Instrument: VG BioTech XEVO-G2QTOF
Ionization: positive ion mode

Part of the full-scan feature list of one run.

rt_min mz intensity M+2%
11.38 723.480 1.3e2 -
11.41 365.168 3.1e2 -
11.41 207.157 2.9e2 -
11.42 409.168 2.3e2 -
11.43 234.962 2.3e2 -
11.43 365.153 1.2e2 -
11.44 124.084 3.5e2 -
11.44 233.080 2.6e2 -
11.44 611.186 1.5e2 -
11.44 731.147 1.2e2 -
11.46 565.146 4.9e2 -
11.46 254.153 3.1e2 -
11.46 569.367 1.7e2 -
11.46 422.292 1.3e2 -
11.47 351.191 3.4e2 -
11.47 381.172 1.9e2 -
11.48 310.308 3.5e2 -
11.48 225.170 1.6e2 -
11.48 425.162 1.6e2 -
11.48 179.063 1.2e2 -
11.49 207.160 3.6e2 -
11.49 86.079 2.1e2 -
11.49 331.148 1.7e2 -
11.49 103.130 1.3e2 -
11.50 167.033 4.5e2 -
11.50 436.340 3.2e2 -
11.50 985.636 3.0e2 -
11.50 309.225 1.2e2 -
11.51 289.138 5.6e2 -
11.51 354.410 4.5e2 -
11.51 246.118 1.7e2 -
11.51 233.072 1.6e2 -
11.51 102.073 1.2e2 -
11.55 490.288 5.6e2 -
11.55 468.275 5.1e2 -
11.55 371.315 3.1e2 -
11.55 254.149 2.5e2 -
11.55 363.151 1.8e2 -
11.55 832.646 1.8e2 -
11.55 877.667 1.5e2 -
11.55 353.203 1.5e2 -
11.55 415.186 1.2e2 -
11.56 512.308 5.2e2 -
11.56 534.308 3.2e2 -
11.56 501.843 3.0e2 -
11.56 236.138 2.1e2 -
11.56 1029.656 2.1e2 -
11.56 789.612 2.0e2 -
11.56 347.182 1.9e2 -
11.56 876.652 1.6e2 -
11.58 490.294 5.7e2 -
11.58 565.145 3.5e2 -
11.58 479.825 2.6e2 -
11.58 198.151 2.6e2 -
11.58 513.305 2.6e2 -
11.59 722.463 4.6e2 -
11.59 524.453 4.5e2 -
11.59 744.577 4.2e2 -
11.59 701.561 2.3e2 -
11.59 469.274 1.6e2 -
11.59 503.335 1.6e2 -
11.59 275.124 1.2e2 -
11.61 591.407 3.4e2 -
11.61 512.797 2.1e2 -
11.61 596.501 1.7e2 -
11.61 112.090 1.7e2 -
11.61 235.177 1.6e2 -
11.61 184.985 1.6e2 -
11.61 468.774 1.5e2 -
11.61 502.371 1.2e2 -
11.62 786.472 4.3e2 -
11.62 546.377 3.5e2 -
11.62 631.118 1.7e2 -
11.62 255.156 1.3e2 -
11.62 950.603 1.2e2 -
11.64 153.141 3.8e2 -
11.64 590.419 3.7e2 -
11.64 480.420 2.7e2 -
11.64 337.218 1.8e2 -
11.64 534.319 1.7e2 -
11.64 333.168 1.5e2 -
11.64 236.958 1.3e2 -
11.68 413.300 3.9e2 -
11.68 512.299 3.3e2 -
11.68 284.331 1.9e2 -
11.68 512.808 1.4e2 -
11.68 409.161 2.6e2 -
11.68 338.337 2.4e2 -
11.68 425.153 1.9e2 -
11.69 231.097 3.2e2 -
11.69 122.924 2.4e2 -
11.70 810.556 4.1e2 -
11.70 242.284 3.1e2 -
11.70 235.138 2.0e2 -
11.70 399.200 1.7e2 -
11.70 422.298 1.6e2 -
11.70 502.338 1.6e2 -
11.70 326.380 1.5e2 -
11.70 139.914 1.2e2 -
11.71 678.475 1.5e2 -
11.71 744.591 1.3e2 -
11.71 700.559 1.3e2 -
11.72 335.198 5.4e2 -
11.72 351.194 4.7e2 -
11.72 353.210 3.2e2 -
11.72 949.598 2.6e2 -
11.72 458.268 2.2e2 -
11.72 566.146 1.8e2 -
11.72 950.617 1.7e2 -
11.72 331.151 1.5e2 -
11.72 789.604 1.3e2 -
11.72 363.158 2.6e2 -
11.72 413.178 2.2e2 -
11.72 898.584 2.1e2 -
11.72 198.145 1.9e2 -
11.72 317.132 1.9e2 -
11.72 187.130 1.3e2 -
11.72 457.340 1.2e2 -
11.73 224.163 5.4e2 -
11.73 367.185 5.1e2 -
11.73 419.308 3.1e2 -
11.73 809.548 3.0e2 -
11.73 170.093 2.1e2 -
11.73 701.551 1.8e2 -
11.73 855.543 1.2e2 -
11.73 339.159 1.2e2 -
11.74 677.451 5.4e2 -
11.74 233.075 2.8e2 -
11.74 420.314 1.6e2 -
11.74 246.118 1.6e2 -
11.74 247.110 1.4e2 -
11.75 419.321 4.4e2 -
11.75 365.175 2.7e2 -
11.75 246.121 1.6e2 -
11.75 385.192 1.5e2 -
11.75 731.143 1.3e2 -
11.75 375.207 1.2e2 -
11.76 171.149 5.3e2 -
11.76 589.413 3.5e2 -
11.76 136.020 1.9e2 -
11.76 321.127 1.5e2 -
11.76 234.961 1.5e2 -
11.76 415.185 1.5e2 -
11.76 392.289 1.2e2 -
11.77 565.154 2.6e2 -
11.77 122.927 1.9e2 -
11.77 458.276 1.8e2 -
11.77 897.561 1.5e2 -
11.77 191.965 1.3e2 -
11.77 637.408 4.9e2 -
11.77 233.079 3.4e2 -
11.77 383.177 2.2e2 -
11.77 425.157 2.0e2 -
11.77 353.218 1.6e2 -
11.77 701.405 1.5e2 -
11.77 502.347 1.4e2 -
11.77 149.023 1.4e2 -
11.77 333.167 1.3e2 -
11.78 545.384 2.2e2 -
11.78 111.093 1.3e2 -
11.78 139.916 1.2e2 -
11.81 349.180 5.5e2 -
11.81 351.189 5.0e2 -
11.81 354.406 4.6e2 -
11.81 129.066 2.5e2 -
11.81 379.155 2.0e2 -
11.81 411.217 1.5e2 -
11.81 369.198 1.4e2 -
11.81 566.154 1.4e2 -
11.81 337.205 1.3e2 -
11.82 289.144 5.3e2 -
11.82 207.158 3.4e2 -
11.82 349.169 2.6e2 -
11.82 275.124 2.5e2 -
11.82 132.138 1.5e2 -
11.82 381.156 1.3e2 -
11.82 114.090 1.2e2 -
11.83 236.965 3.4e2 -
11.83 638.405 2.5e2 -
11.83 347.182 1.9e2 -
11.83 471.282 1.7e2 -
11.83 236.148 1.7e2 -
11.83 158.153 1.4e2 -
11.83 401.209 1.4e2 -
11.83 525.206 1.2e2 -
11.84 189.961 2.2e2 -
11.84 409.173 2.1e2 -
11.84 284.327 2.0e2 -
11.84 88.076 1.6e2 -
11.85 677.444 1.9e2 -
11.85 242.287 1.9e2 -
11.85 321.140 1.4e2 -
11.85 415.189 1.2e2 -
11.86 331.151 2.4e2 -
11.86 122.924 2.3e2 -
11.86 837.501 1.4e2 -
11.86 273.112 1.2e2 -
11.86 377.135 1.2e2 -
11.87 788.440 2.6e2 -
11.87 747.402 2.5e2 -
